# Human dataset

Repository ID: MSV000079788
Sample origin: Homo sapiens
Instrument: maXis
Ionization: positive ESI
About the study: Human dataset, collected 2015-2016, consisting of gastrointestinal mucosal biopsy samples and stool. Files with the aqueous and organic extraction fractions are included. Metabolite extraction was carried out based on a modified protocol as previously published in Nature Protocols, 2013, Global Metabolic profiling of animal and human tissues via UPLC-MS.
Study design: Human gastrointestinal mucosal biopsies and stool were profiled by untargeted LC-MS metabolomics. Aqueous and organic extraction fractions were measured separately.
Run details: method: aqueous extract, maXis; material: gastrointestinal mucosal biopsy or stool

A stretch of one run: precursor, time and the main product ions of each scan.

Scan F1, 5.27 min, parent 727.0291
110.0722 ... 31, 120.0828 ... 88, 129.1039 ... 100, 136.0804 ... 39, 155.0829 ... 40, 157.1031 ... 29, 157.1340 ... 46, 169.0965 ... 32, 175.1210 ... 27, 185.1307 ... 62, 187.0724 ... 27, 199.1105 ... 36, 213.0883 ... 40, 215.1356 ... 28, 228.1338 ... 31, 229.1358 ... 33, 244.0944 ... 40, 299.2109 ... 26, 354.1484 ... 26, 375.1949 ... 29, 387.2242 ... 30, 635.3578 ... 35

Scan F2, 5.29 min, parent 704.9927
102.0590 ... 16, 104.0565 ... 13, 110.0744 ... 21, 120.0853 ... 19, 129.1065 ... 100, 136.0795 ... 34, 149.0781 ... 18, 186.1285 ... 23, 187.1499 ... 37, 197.1339 ... 15, 200.1447 ... 16, 201.1291 ... 16, 209.0993 ... 12, 215.1455 ... 22, 228.1763 ... 14, 243.1428 ... 16, 244.0993 ... 14, 260.1132 ... 56, 300.1281 ... 17, 304.1221 ... 13, 373.1995 ... 19, 668.9243 ... 15

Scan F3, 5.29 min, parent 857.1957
104.0556 ... 25, 120.0849 ... 27, 129.1065 ... 75, 136.0791 ... 31, 149.0783 ... 25, 187.1488 ... 64, 201.1295 ... 29, 215.1449 ... 38, 229.1240 ... 23, 232.1197 ... 18, 240.1400 ... 23, 243.0878 ... 24, 244.0973 ... 18, 260.1143 ... 100, 373.1989 ... 39, 401.1783 ... 21, 520.2733 ... 19, 725.9485 ... 25, 726.4525 ... 21, 789.9974 ... 19, 790.4964 ... 19, 790.9933 ... 22

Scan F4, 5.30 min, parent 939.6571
104.0564 ... 19, 129.1053 ... 57, 136.0808 ... 14, 149.0781 ... 20, 186.1264 ... 17, 187.1500 ... 44, 201.1313 ... 19, 215.1463 ... 16, 229.1232 ... 22, 243.1441 ... 24, 259.1088 ... 22, 260.1129 ... 100, 261.1629 ... 14, 330.1520 ... 18, 330.1815 ... 15, 344.1934 ... 22, 373.2037 ... 42, 384.1988 ... 16, 401.1772 ... 17, 401.2248 ... 40, 429.2197 ... 30, 669.4298 ... 16

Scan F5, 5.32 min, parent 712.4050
120.0845 ... 26, 129.1061 ... 100, 136.0794 ... 21, 143.1230 ... 19, 149.0782 ... 15, 171.1177 ... 14, 175.1229 ... 15, 183.0820 ... 36, 187.1486 ... 20, 201.0928 ... 13, 203.0718 ... 19, 216.1415 ... 16, 240.1052 ... 83, 244.1356 ... 20, 258.1162 ... 63, 259.1176 ... 13, 260.1070 ... 27, 329.1911 ... 16, 331.1684 ... 16, 357.1870 ... 33, 359.1677 ... 19, 533.3383 ... 14

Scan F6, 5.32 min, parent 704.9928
102.0586 ... 21, 104.0566 ... 20, 110.0746 ... 21, 120.0844 ... 26, 129.1064 ... 100, 136.0791 ... 38, 149.0786 ... 20, 175.1227 ... 23, 185.0960 ... 16, 186.1296 ... 22, 187.1492 ... 41, 197.1347 ... 16, 201.1274 ... 16, 214.1608 ... 14, 215.1443 ... 21, 240.1414 ... 18, 260.1135 ... 59, 300.1285 ... 14, 304.1248 ... 15, 373.2014 ... 15, 383.1675 ... 15, 401.1769 ... 14

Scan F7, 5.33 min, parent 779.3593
102.0580 ... 27, 104.0569 ... 26, 120.0845 ... 22, 129.1060 ... 100, 136.0793 ... 35, 149.0782 ... 30, 186.1282 ... 34, 187.1501 ... 46, 197.1339 ... 17, 200.1443 ... 18, 201.1286 ... 23, 215.1448 ... 31, 240.1408 ... 25, 243.1416 ... 19, 244.0993 ... 17, 260.1135 ... 72, 261.1671 ... 17, 286.1111 ... 18, 300.1279 ... 24, 373.2018 ... 28, 401.1754 ... 18, 726.4483 ... 19

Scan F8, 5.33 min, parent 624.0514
331.9630 ... 2, 351.9714 ... 1, 393.9828 ... 2, 413.9883 ... 2, 415.9850 ... 2, 455.9993 ... 2, 476.0069 ... 3, 478.0035 ... 4, 540.0220 ... 10, 541.0251 ... 1, 558.0340 ... 4, 622.0492 ... 100, 624.0527 ... 2

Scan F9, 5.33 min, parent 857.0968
102.0585 ... 32, 104.0555 ... 46, 110.0736 ... 24, 120.0858 ... 33, 129.1067 ... 100, 136.0786 ... 29, 143.1212 ... 21, 149.0799 ... 37, 186.1291 ... 35, 187.1484 ... 56, 201.1298 ... 37, 211.1461 ... 21, 215.1452 ... 46, 243.0888 ... 24, 243.1406 ... 23, 260.1136 ... 96, 300.1250 ... 28, 312.1666 ... 23, 373.2007 ... 47, 401.1781 ... 25, 789.9974 ... 22, 854.0328 ... 24

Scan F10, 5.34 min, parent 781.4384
102.0570 ... 21, 104.0550 ... 24, 110.0736 ... 19, 120.0836 ... 18, 129.1054 ... 100, 136.0785 ... 34, 149.0760 ... 21, 169.1359 ... 15, 186.1273 ... 38, 187.1469 ... 36, 201.1284 ... 18, 209.0945 ... 16, 215.1425 ... 33, 217.0862 ... 15, 240.1407 ... 18, 242.1535 ... 14, 243.0849 ... 20, 260.1111 ... 61, 300.1237 ... 18, 373.1967 ... 25, 401.1735 ... 15, 725.9422 ... 17

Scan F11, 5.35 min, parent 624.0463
331.9601 ... 1, 393.9786 ... 2, 413.9837 ... 2, 415.9802 ... 1, 455.9973 ... 3, 476.0032 ... 3, 477.9983 ... 5, 540.0175 ... 11, 541.0204 ... 2, 558.0267 ... 4, 622.0441 ... 100, 624.0461 ... 2

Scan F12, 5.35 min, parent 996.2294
110.0739 ... 15, 112.0397 ... 15, 120.0832 ... 24, 129.0673 ... 20, 129.1051 ... 100, 136.0785 ... 28, 159.0950 ... 13, 173.1306 ... 14, 185.0931 ... 17, 201.1310 ... 13, 240.1008 ... 33, 242.1902 ... 16, 243.1448 ... 16, 257.2030 ... 20, 258.1168 ... 25, 261.1646 ... 13, 284.1320 ... 12, 292.1702 ... 12, 329.1498 ... 23, 458.1967 ... 15, 725.9361 ... 15, 962.5923 ... 13
